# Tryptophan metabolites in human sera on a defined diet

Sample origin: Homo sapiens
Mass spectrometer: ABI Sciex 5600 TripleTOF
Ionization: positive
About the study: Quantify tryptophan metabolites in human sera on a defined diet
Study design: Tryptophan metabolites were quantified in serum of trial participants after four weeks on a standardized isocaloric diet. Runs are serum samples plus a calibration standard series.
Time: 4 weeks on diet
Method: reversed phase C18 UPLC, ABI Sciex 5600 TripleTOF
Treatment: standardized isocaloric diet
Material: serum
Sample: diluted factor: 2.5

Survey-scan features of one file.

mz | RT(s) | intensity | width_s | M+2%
224.093 | 235 | 6.8e1 | 11 | -
172.149 | 235 | 6.2e1 | 25 | -
158.168 | 235 | 5.7e1 | 28 | -
79.004 | 235 | 4.0e1 | 16 | -
231.145 | 237 | 5.4e2 | 11 | -
130.061 | 237 | 2.4e2 | 25 | -
136.934 | 237 | 2.2e2 | 21 | -
141.081 | 237 | 1.0e2 | 55 | -
60.084 | 237 | 8.8e1 | 16 | -
140.084 | 237 | 7.5e1 | 44 | -
144.996 | 237 | 4.9e1 | 55 | -
83.056 | 237 | 4.8e1 | 16 | -
195.934 | 239 | 5.4e2 | 23 | -
245.123 | 239 | 2.7e2 | 21 | -
234.117 | 239 | 2.2e2 | 7 | -
384.344 | 239 | 2.2e2 | 16 | -
115.098 | 239 | 2.0e2 | 9 | -
141.001 | 239 | 1.9e2 | 25 | -
158.098 | 239 | 1.8e2 | 16 | -
279.124 | 239 | 1.7e2 | 44 | -
275.919 | 239 | 1.7e2 | 16 | -
212.996 | 239 | 1.7e2 | 25 | -
392.336 | 239 | 1.5e2 | 16 | -
149.073 | 239 | 1.4e2 | 14 | -
369.393 | 239 | 1.3e2 | 11 | -
85.035 | 239 | 1.2e2 | 16 | -
153.067 | 239 | 1.2e2 | 7 | -
270.919 | 239 | 1.2e2 | 30 | -
177.181 | 239 | 1.1e2 | 16 | -
159.127 | 239 | 1.0e2 | 16 | -
270.309 | 239 | 9.1e1 | 28 | -
200.093 | 239 | 8.9e1 | 28 | -
122.072 | 239 | 8.7e1 | 9 | -
327.117 | 239 | 8.6e1 | 32 | -
156.115 | 239 | 8.4e1 | 16 | -
95.056 | 239 | 7.7e1 | 37 | -
108.053 | 239 | 7.0e1 | 44 | -
179.123 | 239 | 6.3e1 | 14 | -
179.088 | 239 | 6.1e1 | 41 | -
168.119 | 239 | 5.1e1 | 23 | -
232.928 | 239 | 3.6e1 | 16 | -
263.167 | 242 | 5.0e2 | 7 | -
313.181 | 242 | 1.4e2 | 16 | -
128.049 | 242 | 6.0e1 | 12 | -
105.079 | 246 | 3.8e2 | 12 | -
201.131 | 246 | 1.9e2 | 12 | -
81.075 | 246 | 1.7e2 | 9 | -
202.129 | 246 | 9.7e1 | 48 | -
79.059 | 246 | 9.1e1 | 25 | -
253.209 | 246 | 8.1e1 | 23 | -
137.072 | 249 | 3.7e2 | 9 | -
109.073 | 249 | 2.2e2 | 9 | -
87.050 | 249 | 1.3e2 | 28 | -
258.913 | 249 | 1.3e2 | 14 | -
258.126 | 249 | 1.1e2 | 14 | -
152.088 | 249 | 8.0e1 | 11 | -
171.095 | 249 | 6.7e1 | 16 | -
167.124 | 249 | 5.8e1 | 11 | -
111.126 | 251 | 4.0e1 | 21 | -
82.020 | 251 | 3.7e1 | 18 | -
148.949 | 251 | 2.8e1 | 21 | -
158.096 | 253 | 7.1e1 | 14 | -
115.951 | 253 | 4.6e1 | 16 | -
153.105 | 258 | 3.8e2 | 9 | -
211.116 | 258 | 2.6e2 | 9 | -
135.092 | 258 | 1.2e2 | 14 | -
163.129 | 258 | 4.9e1 | 44 | -
305.190 | 260 | 5.7e2 | 9 | -
173.097 | 260 | 4.9e2 | 12 | -
283.206 | 260 | 3.0e2 | 12 | -
139.088 | 260 | 2.6e2 | 16 | -
128.117 | 260 | 1.9e2 | 9 | -
126.970 | 260 | 1.8e2 | 28 | -
111.089 | 260 | 1.7e2 | 16 | -
373.140 | 260 | 1.7e2 | 14 | -
142.098 | 260 | 1.7e2 | 14 | -
223.122 | 260 | 1.3e2 | 32 | -
113.044 | 260 | 1.2e2 | 14 | -
130.079 | 260 | 6.7e1 | 28 | -
185.138 | 260 | 6.4e1 | 18 | -
139.977 | 260 | 5.5e1 | 53 | -
221.212 | 260 | 5.2e1 | 23 | -
171.097 | 262 | 6.4e1 | 16 | -
155.016 | 262 | 5.1e1 | 28 | -
79.004 | 262 | 4.4e1 | 28 | -
68.999 | 262 | 4.1e1 | 28 | -
83.091 | 262 | 3.3e1 | 21 | -
160.149 | 265 | 5.6e2 | 11 | -
136.074 | 265 | 5.3e2 | 14 | -
391.329 | 265 | 4.7e2 | 9 | -
107.058 | 265 | 2.8e2 | 14 | -
128.982 | 265 | 2.8e2 | 9 | -
313.177 | 265 | 2.8e2 | 28 | -
239.116 | 265 | 1.9e2 | 23 | -
126.066 | 265 | 1.8e2 | 16 | -
83.055 | 265 | 1.5e2 | 16 | -
87.950 | 265 | 1.3e2 | 23 | -
229.238 | 265 | 1.2e2 | 32 | -
258.124 | 265 | 1.2e2 | 21 | -
132.113 | 265 | 1.1e2 | 16 | -
